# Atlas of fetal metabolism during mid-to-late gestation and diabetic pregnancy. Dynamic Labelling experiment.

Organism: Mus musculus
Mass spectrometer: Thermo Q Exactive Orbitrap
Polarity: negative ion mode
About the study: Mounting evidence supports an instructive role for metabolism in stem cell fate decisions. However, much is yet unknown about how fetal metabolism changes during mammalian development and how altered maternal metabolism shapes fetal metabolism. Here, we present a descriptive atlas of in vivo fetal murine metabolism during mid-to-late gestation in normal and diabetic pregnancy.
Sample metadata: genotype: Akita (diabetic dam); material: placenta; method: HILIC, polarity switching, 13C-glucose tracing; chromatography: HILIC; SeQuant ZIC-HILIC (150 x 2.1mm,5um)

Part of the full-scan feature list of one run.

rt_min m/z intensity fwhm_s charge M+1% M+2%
13.24 162.9589 2.1e5 89 - - -
13.24 203.0556 7.2e4 36 - - -
13.24 205.0527 2.4e4 26 - - -
13.24 142.0859 1.2e4 206 - - -
13.24 321.8938 9.6e3 23 - - -
13.30 292.8906 7.2e4 371 - - -
13.36 286.9110 3.4e4 66 - - -
13.36 288.9081 1.6e4 56 - - -
13.36 198.9353 1.2e4 23 - - -
13.41 233.9231 6.1e4 358 - - -
13.41 210.9304 2.5e4 66 - - -
13.41 176.9279 1.4e4 196 - - -
13.41 134.9841 1.1e4 20 - - -
13.46 208.9334 5.5e4 66 - - -
13.46 153.0906 1.0e4 30 - - -
13.51 155.9455 1.4e5 375 - - -
13.51 341.1903 8.3e4 23 - - -
13.51 173.0942 2.9e4 13 - - -
13.51 172.9912 1.2e4 163 - - -
13.51 139.0750 9.2e3 43 - - -
13.57 301.0496 1.8e5 23 1 9 -
13.57 341.0418 7.2e4 23 - - -
13.57 391.1787 7.2e4 16 - - -
13.57 231.0618 6.1e4 23 - - -
13.57 407.0134 5.6e4 23 - - -
13.57 413.1603 3.7e4 16 - - -
13.57 211.0590 3.6e4 23 - - -
13.57 284.0708 3.6e4 26 - - -
13.57 293.0623 3.4e4 23 - - -
13.57 447.0056 2.3e4 23 - - -
13.57 315.0440 2.2e4 20 - - -
13.57 497.1422 2.2e4 13 - - -
13.57 251.0931 2.2e4 16 - - -
13.57 136.9349 2.1e4 260 - - -
13.57 257.0857 2.0e4 20 - - -
13.57 422.9874 2.0e4 16 - - -
13.57 238.0910 1.9e4 20 - - -
13.57 357.0158 1.8e4 20 - - -
13.57 512.9765 1.7e4 16 - - -
13.57 134.8931 1.6e4 53 - - -
13.57 194.0325 1.5e4 16 - - -
13.57 519.1236 1.4e4 13 - - -
13.57 407.0472 1.4e4 16 - - -
13.57 350.0420 1.4e4 20 - - -
13.57 208.0966 1.4e4 452 - - -
13.57 343.0621 1.3e4 20 - - -
13.57 141.0543 1.1e4 225 - - -
13.57 222.0961 1.1e4 16 - - -
13.57 390.0347 1.1e4 13 - - -
13.57 284.0230 1.0e4 16 - - -
13.62 156.0764 2.0e5 20 - - -
13.62 156.9427 8.9e4 384 - - -
13.62 174.1005 6.5e4 26 - - -
13.62 317.0233 4.2e4 23 - - -
13.62 384.1909 4.2e4 23 - - -
13.62 279.0677 3.8e4 23 - - -
13.62 362.1465 3.3e4 26 - - -
13.62 173.0954 3.2e4 16 - - -
13.62 173.1109 3.0e4 20 - - -
13.62 385.0316 2.8e4 26 - - -
13.62 485.0241 2.5e4 16 - - -
13.62 251.0518 2.0e4 23 - - -
13.62 384.1286 1.9e4 26 - - -
13.62 365.1902 1.8e4 16 - - -
13.62 132.0781 1.7e4 13 - - -
13.62 367.0207 1.6e4 16 - - -
13.62 337.0259 1.6e4 16 - - -
13.62 244.0777 1.5e4 13 - - -
13.62 233.0586 1.4e4 23 - - -
13.62 476.9946 1.4e4 13 - - -
13.62 516.9868 1.3e4 13 - - -
13.62 417.1783 1.1e4 26 - - -
13.62 117.0655 9.6e3 83 - - -
13.62 200.1723 8.8e3 36 - - -
13.68 236.1042 1.9e4 680 - - -
13.68 211.1327 8.3e3 43 - - -
13.73 209.0895 1.7e4 120 - - -
13.73 175.0235 1.3e4 43 - - -
13.73 130.0495 1.3e4 443 - - -
13.73 253.0852 1.2e4 69 - - -
13.73 222.9256 1.1e4 43 - - -
13.73 122.0314 1.0e4 79 - - -
13.84 198.9530 6.5e4 780 - - -
13.84 400.8667 3.6e4 163 - - -
13.84 144.9740 3.0e4 153 - - -
13.84 246.0562 1.9e4 43 - - -
13.84 343.8951 1.7e4 166 - - -
13.84 131.0699 1.3e4 265 - - -
13.84 198.9353 1.3e4 87 - - -
13.84 253.9052 1.2e4 107 - - -
13.84 136.9415 9.4e3 33 - - -
13.90 281.9017 1.0e4 104 - - -
13.95 135.9436 1.1e5 146 - - -
13.95 321.0103 1.6e4 262 - - -
13.95 264.9074 1.4e4 104 - - -
14.01 197.9567 1.7e4 600 - - -
14.01 440.8585 1.0e4 26 - - -
14.06 137.9391 4.2e4 133 - - -
14.06 109.9406 1.3e4 23 - - -
14.06 184.9367 9.8e3 17 - - -
14.12 334.8949 7.9e4 153 1 14 -
14.12 460.8455 2.0e4 209 - - -
14.12 282.9099 1.4e4 143 - - -
14.12 219.0874 8.9e3 24 - - -
14.17 398.8713 1.5e4 202 - - -
14.17 293.8977 1.4e4 114 - - -
14.17 172.9506 1.0e4 33 - - -
14.17 168.0570 9.8e3 47 - - -
14.17 174.0771 8.7e3 27 - - -
14.23 321.8940 1.2e4 170 - - -
14.23 313.9299 1.0e4 23 - - -
14.23 393.9553 1.0e4 77 - - -
14.23 299.9123 9.2e3 50 - - -
14.23 140.0339 9.1e3 17 - - -
14.23 154.0495 8.3e3 30 - - -
14.28 124.0059 9.2e4 37 - - -
14.28 272.0178 1.5e4 385 - - -
14.28 286.9241 1.4e4 67 - - -
14.28 352.8404 1.0e4 20 - - -
14.28 149.0536 8.6e3 27 - - -
14.28 95.9842 8.0e3 37 - - -
14.34 416.8407 1.9e4 170 - - -
14.34 293.8901 1.6e4 216 - - -
14.34 258.9025 1.2e4 84 - - -
14.34 359.8903 1.1e4 94 - - -
14.34 426.8579 1.1e4 67 - - -
14.34 172.9645 1.0e4 30 - - -
14.34 99.0074 9.6e3 57 - - -
14.34 126.0182 9.0e3 24 - - -
14.40 122.0345 7.6e4 167 - - -
14.40 244.1654 3.4e4 24 - - -
14.40 304.8999 1.2e4 77 - - -
14.40 217.0717 1.1e4 71 - - -
14.40 226.0721 8.8e3 24 - - -
14.45 140.9849 1.1e4 34 - - -
14.45 227.1641 8.2e3 37 - - -
14.45 484.8777 8.1e3 27 - - -
14.51 162.9589 2.1e5 44 - - -
14.51 209.1007 4.5e4 24 - - -
14.51 170.0920 1.9e4 20 - - -
14.51 192.0737 1.5e4 17 - - -
14.51 315.0650 1.3e4 13 - - -
14.51 196.9276 1.1e4 113 - - -
14.51 158.0709 1.0e4 34 - - -
14.51 231.0051 9.3e3 150 - - -
14.57 249.0934 1.3e4 13 - - -
14.57 125.0229 9.2e3 24 - - -
14.57 168.0805 9.1e3 34 - - -
14.62 196.0614 1.2e4 74 - - -
14.62 118.9406 8.6e3 27 - - -
14.62 226.1076 8.3e3 30 - - -
14.68 221.1536 1.7e4 612 - - -
14.68 483.9453 1.2e4 114 - - -
14.68 274.9241 1.1e4 84 - - -
14.68 172.9506 9.6e3 17 - - -
14.74 167.0524 1.2e4 150 - - -
14.74 294.8876 1.1e4 57 - - -
14.79 234.9321 1.7e4 533 - - -
14.79 542.7900 1.7e4 222 - - -
14.79 442.8325 1.2e4 74 - - -
14.79 253.0849 9.3e3 127 - - -
14.85 281.1497 1.2e4 166 - - -
14.85 243.0990 9.3e3 27 - - -
14.85 225.0881 8.7e3 57 - - -
14.91 172.0503 1.2e4 91 - - -
14.91 123.0437 1.0e4 97 - - -
14.91 498.8298 1.0e4 34 - - -
14.96 540.7987 1.1e4 30 - - -
14.96 242.1031 1.0e4 88 - - -
14.96 149.0535 9.9e3 14 - - -
15.02 219.0875 9.7e3 40 - - -
15.02 222.9256 8.8e3 41 - - -
15.13 313.9300 1.3e4 24 - - -
15.13 200.0927 1.3e4 107 - - -
15.13 104.0240 1.0e4 90 - - -
15.19 162.9590 1.9e5 178 - - -
15.19 122.0345 8.7e4 47 - - -
15.19 137.9391 3.3e4 267 - - -
15.19 126.0182 1.1e4 40 - - -
15.24 262.9185 1.2e4 160 - - -
15.24 232.0828 9.8e3 40 - - -
15.24 139.0134 9.4e3 66 - - -
15.30 135.9436 8.5e4 283 - - -
15.30 476.8176 3.2e4 520 - - -
15.30 168.0401 9.3e3 60 - - -
15.30 426.8576 8.5e3 33 - - -
15.36 166.0456 1.1e4 77 - - -
15.46 141.0543 1.2e4 77 - - -
15.46 76.9810 1.0e4 33 - - -
15.46 382.8640 9.2e3 46 - - -
15.52 239.0586 9.3e3 30 - - -
15.58 200.1724 8.9e3 20 - - -
15.63 208.9334 8.6e4 63 - - -
15.63 286.9110 4.9e4 60 - - -
15.63 288.9080 2.1e4 70 - - -
15.69 210.9304 3.7e4 63 - - -
15.74 182.0558 1.1e4 80 - - -
15.74 207.0874 1.0e4 33 - - -
15.74 335.9007 9.3e3 46 - - -
15.74 135.0801 8.2e3 23 - - -
